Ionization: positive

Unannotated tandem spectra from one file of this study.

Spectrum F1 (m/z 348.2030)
59.049 29
81.070 100
113.060 89
185.098 29
209.129 64
251.147 79
260.067 38
274.188 71
292.201 72

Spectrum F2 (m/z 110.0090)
66.019 100

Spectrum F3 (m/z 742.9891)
168.955 25
183.062 24
238.011 48
240.028 100
256.022 25
282.003 38
295.978 25
325.993 79
328.012 25
371.997 72
393.980 84
477.930 24
622.987 28
652.999 23

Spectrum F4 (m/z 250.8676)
59.049 68
108.082 43
113.096 55
121.102 73
123.080 100
130.016 33
134.096 83
147.118 34
149.132 39
162.127 60
177.164 44
233.120 99

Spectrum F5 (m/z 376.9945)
51.023 4
57.070 2
95.086 7
123.089 5
171.021 4
175.147 4
179.079 15
205.046 5
215.971 4
221.052 3
227.985 6
258.966 10
286.998 100
316.972 7

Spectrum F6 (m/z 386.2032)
67.055 73
72.044 43
97.101 100
111.116 46
129.055 46
246.096 33
297.279 92

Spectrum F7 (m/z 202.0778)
116.983 1
157.097 1
202.078 100

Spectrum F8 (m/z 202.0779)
114.959 5
116.975 4
132.970 3
135.945 2
200.063 2
202.078 100

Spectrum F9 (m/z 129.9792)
57.070 95
73.028 100
74.097 44
84.044 77
88.953 89
112.113 59

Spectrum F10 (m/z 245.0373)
204.010 100

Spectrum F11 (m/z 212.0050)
59.061 57
95.069 80
133.005 100
133.989 47

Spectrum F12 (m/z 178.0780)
58.065 3
88.021 4
122.096 5
149.121 9
160.114 7
178.078 100

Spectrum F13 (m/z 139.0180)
54.034 3
56.965 100
70.980 1
81.070 1
84.960 3
97.991 5
98.025 1
113.107 2
116.003 1

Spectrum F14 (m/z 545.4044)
223.122 1
545.404 100

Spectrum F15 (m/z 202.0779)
142.987 2
160.949 3
202.078 100

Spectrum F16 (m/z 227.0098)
81.070 100
84.081 38
87.044 82
95.049 28
131.086 26
166.078 82
181.098 36
183.004 41
183.943 34
203.897 45
210.185 60

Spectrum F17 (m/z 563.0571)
178.063 3
195.065 3
196.071 100
218.054 2
226.045 3
258.986 2
268.001 3
309.045 2
345.987 3
376.010 5
386.984 3
390.063 3
408.095 3
545.524 3

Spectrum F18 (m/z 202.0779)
83.085 1
90.091 1
142.159 1
146.104 1
178.959 1
180.120 2
200.063 1
202.078 100

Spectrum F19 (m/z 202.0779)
83.061 1
113.107 1
182.191 1
202.078 100

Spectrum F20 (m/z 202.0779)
92.058 3
132.969 3
160.950 3
174.063 1
202.078 100

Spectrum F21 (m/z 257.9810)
57.070 9
58.065 100
146.021 20
226.253 18

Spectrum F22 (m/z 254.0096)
148.083 100
174.053 17

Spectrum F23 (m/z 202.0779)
54.034 5
145.129 2
202.078 100

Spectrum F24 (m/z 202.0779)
120.089 4
174.080 3
200.063 3
202.078 100

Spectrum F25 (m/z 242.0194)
62.982 43
71.086 100
88.075 50
167.965 67
215.088 32

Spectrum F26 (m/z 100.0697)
82.059 4
83.086 1
100.070 100

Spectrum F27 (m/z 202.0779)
60.044 2
71.060 1
130.159 4
187.793 3
202.078 100

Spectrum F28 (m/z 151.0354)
66.019 69
68.982 100
82.014 28
86.993 15
96.988 4
110.008 35
113.107 12
128.020 10
134.060 7

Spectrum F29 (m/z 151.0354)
66.019 37
68.982 100
69.034 2
82.014 35
84.960 15
86.993 23
95.049 1
95.085 5
96.988 1
110.009 32
123.081 2

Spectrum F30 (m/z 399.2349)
59.060 100
175.149 13

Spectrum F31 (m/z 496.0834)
71.929 20
86.057 45
102.971 34
104.107 100
133.069 32
151.080 75
184.073 72
243.007 57
384.146 39
437.032 26

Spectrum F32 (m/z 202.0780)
114.112 1
163.073 1
202.078 100

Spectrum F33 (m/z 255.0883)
120.038 72
128.864 55
132.004 100
165.092 94
183.102 42
187.903 39
209.082 63
227.083 100

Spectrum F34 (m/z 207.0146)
91.054 84
95.085 66
107.085 30
109.101 40
111.081 47
118.086 29
128.062 98
151.075 52
159.085 100
167.064 66
179.164 27
207.013 29

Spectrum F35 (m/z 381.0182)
55.054 5
80.038 5
90.903 6
139.067 100
147.080 5
156.111 6
161.134 9
189.053 9
210.997 9
220.095 5
300.827 20
301.235 4
361.058 12
363.200 7

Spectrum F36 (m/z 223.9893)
72.081 57
79.054 87
96.938 56
97.969 32
112.933 90
114.949 33
117.082 70
137.964 32
165.054 62
182.904 38
182.963 66
207.033 49
207.115 68
207.148 100

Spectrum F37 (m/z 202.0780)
200.070 3
202.078 100

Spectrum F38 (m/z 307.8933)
57.936 15
90.977 100
91.980 10
163.061 7
167.856 8
182.190 16
225.861 8
237.133 7
239.033 7
266.999 55
268.979 16
280.952 9
285.010 6
290.261 12

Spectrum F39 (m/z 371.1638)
73.028 27
89.060 26
111.081 18
160.088 9
173.091 7
175.095 12
180.122 26
287.167 29
299.222 16
371.162 100

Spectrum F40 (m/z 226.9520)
90.977 100
93.070 4
133.102 3
151.075 5
183.101 4

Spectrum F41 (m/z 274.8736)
69.045 57
122.924 67
149.132 43
229.179 100

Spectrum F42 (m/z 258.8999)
198.075 100

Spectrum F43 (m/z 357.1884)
73.028 100
73.047 52
109.101 97
128.082 44
131.085 58
135.082 98
153.067 68
159.043 74
173.060 73
238.135 78
339.345 64

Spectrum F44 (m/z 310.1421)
122.105 69
195.049 77
238.094 100

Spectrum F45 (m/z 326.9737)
89.059 50
113.964 15
133.086 24
141.969 14
167.974 30
181.990 10
182.962 17
193.989 15
205.990 57
209.985 42
224.007 100
256.235 41
285.946 80
303.966 19

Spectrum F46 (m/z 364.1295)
58.065 41
80.050 48
81.056 44
85.065 66
91.054 71
180.123 100
181.086 99
231.254 46
256.299 58
260.047 80
286.069 59

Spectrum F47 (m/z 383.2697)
59.060 100
121.065 21

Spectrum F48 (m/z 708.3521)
112.896 75
114.893 100
227.198 90

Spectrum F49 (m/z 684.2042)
73.047 100
147.066 19
207.032 7
209.011 8
221.097 6
225.043 14
239.094 12
281.051 24
285.012 28
324.986 7
341.019 38
355.071 8
475.011 7
535.488 9

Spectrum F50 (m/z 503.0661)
73.047 100
147.066 47
149.044 36
221.084 49
236.022 37
281.052 38
299.062 42
367.009 33

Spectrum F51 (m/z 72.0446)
55.054 7
72.044 100

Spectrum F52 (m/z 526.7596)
112.896 20
114.893 27
122.925 100

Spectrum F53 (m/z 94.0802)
52.018 48
53.026 100
74.040 23
78.034 68

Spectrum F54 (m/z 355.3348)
62.060 13
63.066 11
73.047 100
83.083 7
91.057 5
96.092 4
126.088 3
204.180 4
266.999 15
268.994 4
271.247 3
274.256 4
285.009 22
337.322 7

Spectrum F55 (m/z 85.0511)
66.115 100
68.024 5
68.130 43
73.279 7
85.051 4

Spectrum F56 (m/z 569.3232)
59.060 100
309.157 75

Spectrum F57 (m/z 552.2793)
54.042 66
91.054 29
99.080 47
120.057 54
149.096 100
160.074 63
172.120 19
314.273 30
330.057 57
414.328 81
440.205 38
464.071 52
478.133 39

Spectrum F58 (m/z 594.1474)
71.085 100
89.060 60
120.982 32
147.066 82
159.101 39
174.076 58
184.074 75
282.033 36
304.266 66
402.201 30
415.226 46
422.384 41

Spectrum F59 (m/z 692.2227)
62.982 25
302.974 24
311.077 19
319.990 100
324.017 62
347.094 18
347.990 24
361.023 28
379.033 96
388.022 31
391.027 24
396.055 49
401.021 25
417.915 20

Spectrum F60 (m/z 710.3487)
73.028 14
78.042 21
112.896 49
114.894 65
122.924 100
176.062 7
206.885 25
260.084 21
262.760 6

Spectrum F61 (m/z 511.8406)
81.070 100
89.060 74
129.864 36
147.118 64
155.163 87
202.077 56
213.010 42
266.802 54
275.950 34
308.091 83
316.975 93
326.005 50
349.779 39
411.814 51

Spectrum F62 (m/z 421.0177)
59.060 12
164.921 23
217.025 50
248.963 33
269.047 14
275.977 7
361.324 8
376.983 15
377.018 14
383.962 23
384.998 70
387.951 15
403.011 100
421.016 98

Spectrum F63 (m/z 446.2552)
59.060 40
119.085 100
287.091 26

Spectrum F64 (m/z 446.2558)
54.043 99
59.060 100
79.054 91
91.054 41
119.086 74
201.127 26
351.237 66

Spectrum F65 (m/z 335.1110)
81.033 13
81.070 13
85.028 11
89.061 36
113.107 12
133.086 14
180.066 37
182.189 29
202.079 14
222.856 12
270.879 12
335.110 100

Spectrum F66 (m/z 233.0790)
133.101 100
151.033 100

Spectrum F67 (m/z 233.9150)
73.028 100
111.046 7
116.071 16
137.034 5
142.085 5
188.092 60
188.143 4

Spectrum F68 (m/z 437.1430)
93.071 10
196.072 100
218.053 8
319.116 7
363.154 10
374.957 8
391.140 5

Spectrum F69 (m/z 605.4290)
59.060 45
60.058 11
139.111 4
173.080 9
198.099 6
210.121 10
257.247 7
285.169 5
338.996 7
453.167 15
605.423 100

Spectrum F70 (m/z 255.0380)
79.055 41
84.081 85
91.056 34
103.955 52
105.070 93
110.072 45
113.987 68
131.961 74
156.078 100
166.086 64
183.063 53
223.096 50
223.144 54
237.064 60

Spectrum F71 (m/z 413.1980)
83.085 100
133.065 32
133.101 33
138.088 44
287.109 64

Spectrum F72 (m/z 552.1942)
95.068 15
196.071 30
245.014 13
250.976 13
361.099 14
362.041 65
365.054 22
366.055 100
379.110 22
384.056 78
440.206 30
449.920 17
496.274 18
552.195 22

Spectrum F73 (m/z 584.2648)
120.092 22
131.085 49
213.102 24
227.118 41
268.121 20
286.133 39
299.139 100
301.155 25
452.219 32

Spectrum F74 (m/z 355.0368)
73.047 24
98.985 40
110.058 32
266.999 37
275.079 100
294.212 35

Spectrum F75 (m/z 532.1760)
52.031 4
73.028 4
191.041 100
192.046 3
196.072 78
213.021 6
307.984 6
318.045 3
342.962 7
346.099 2
364.039 7
364.122 4
379.033 3
511.891 2

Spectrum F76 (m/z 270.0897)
57.070 47
69.070 66
86.024 28
146.060 52
198.032 100
227.145 30
270.092 60

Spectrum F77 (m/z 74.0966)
74.060 3
74.073 2
74.096 100

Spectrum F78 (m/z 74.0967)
74.060 1
74.096 100

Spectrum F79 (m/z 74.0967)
60.064 2
74.096 100

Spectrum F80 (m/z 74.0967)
54.034 1
56.049 2
74.096 100

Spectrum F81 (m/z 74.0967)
74.060 1
74.096 100

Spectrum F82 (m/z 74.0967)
74.060 10
74.096 100

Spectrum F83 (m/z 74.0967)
60.045 3
74.096 100

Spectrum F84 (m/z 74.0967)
74.060 1
74.096 100

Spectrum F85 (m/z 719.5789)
56.049 1
60.081 3
73.061 1
86.096 17
87.100 4
104.107 2
125.000 5
184.074 100
185.077 14
298.349 1
483.364 1
719.584 3

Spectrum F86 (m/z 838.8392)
61.084 1
83.072 4
90.977 46
120.004 1
158.964 100
159.968 2
170.983 1
226.952 99
256.965 2
696.593 2

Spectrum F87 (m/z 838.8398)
58.065 4
61.084 1
63.023 3
75.011 3
85.029 2
90.977 57
158.964 94
159.005 2
162.112 6
165.131 4
226.951 100
267.022 3
294.938 3
430.913 3

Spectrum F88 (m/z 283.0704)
87.044 2
89.059 1
104.992 1
107.085 3
113.096 3
135.080 1
137.068 1
145.102 2
147.003 1
184.169 3
266.999 2
268.985 2
283.070 100

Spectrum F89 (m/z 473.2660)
59.060 100
104.107 51
151.096 36
184.073 73

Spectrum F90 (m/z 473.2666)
59.060 84
90.064 100

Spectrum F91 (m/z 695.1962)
102.055 3
191.040 100
196.071 5
254.918 6
285.959 6
307.020 11
334.010 4
358.106 9
359.002 10
359.093 30
359.169 3
362.077 5
394.982 3
